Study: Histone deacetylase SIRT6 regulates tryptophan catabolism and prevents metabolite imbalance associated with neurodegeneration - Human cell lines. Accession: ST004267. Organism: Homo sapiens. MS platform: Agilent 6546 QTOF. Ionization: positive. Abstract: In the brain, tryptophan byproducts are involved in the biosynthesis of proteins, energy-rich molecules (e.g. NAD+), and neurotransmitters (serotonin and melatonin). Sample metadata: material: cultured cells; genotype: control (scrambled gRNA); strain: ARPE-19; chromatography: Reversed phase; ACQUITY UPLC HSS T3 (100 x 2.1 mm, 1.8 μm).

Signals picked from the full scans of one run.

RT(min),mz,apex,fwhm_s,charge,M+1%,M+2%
7.03,758.773,7.5e4,6,1,49,-
7.03,948.459,7.3e4,6,2,76,-
7.03,844.886,6.9e4,6,-,-,-
7.03,759.369,6.7e4,6,-,-,-
7.03,948.210,5.7e4,5,2,128,-
7.03,844.743,5.5e4,6,1,78,-
7.03,985.364,4.9e4,6,3,175,-
7.03,876.179,4.3e4,13,-,-,-
7.03,876.466,4.0e4,13,-,-,-
7.03,848.041,3.7e4,9,2,91,-
7.03,844.598,3.6e4,11,-,-,-
7.03,985.197,3.3e4,6,3,227,-
7.03,799.038,3.2e4,8,-,-,-
7.03,876.751,3.1e4,14,-,-,-
7.03,912.610,2.8e4,8,-,-,-
7.03,175.034,2.8e4,9,-,-,-
7.03,876.894,2.4e4,15,-,-,-
7.03,798.912,2.2e4,6,-,-,-
7.05,913.186,1.4e5,10,1,57,-
7.05,914.046,1.1e5,9,1,16,-
7.05,845.315,8.3e4,6,-,-,-
7.05,295.128,7.6e4,5,-,-,-
7.05,760.654,6.6e4,8,-,-,-
7.05,799.540,6.5e4,9,-,-,-
7.05,845.457,6.0e4,8,-,-,-
7.05,799.415,5.6e4,9,2,72,-
7.05,872.606,4.9e4,13,-,-,-
7.05,845.600,4.9e4,6,-,-,-
7.05,876.036,4.8e4,10,1,48,-
7.05,799.163,4.1e4,9,2,147,-
7.05,690.975,1.9e4,6,-,-,-
7.07,913.902,1.4e5,9,1,12,-
7.07,760.780,1.2e5,9,-,-,-
7.07,872.749,6.5e4,13,-,-,-
7.07,934.032,5.6e4,6,3,141,-
7.07,799.290,5.4e4,9,2,93,-
7.07,949.877,3.4e4,9,-,-,-
7.07,949.733,3.2e4,9,-,-,-
7.07,800.041,2.9e4,9,-,-,-
7.07,877.317,2.8e4,13,-,-,-
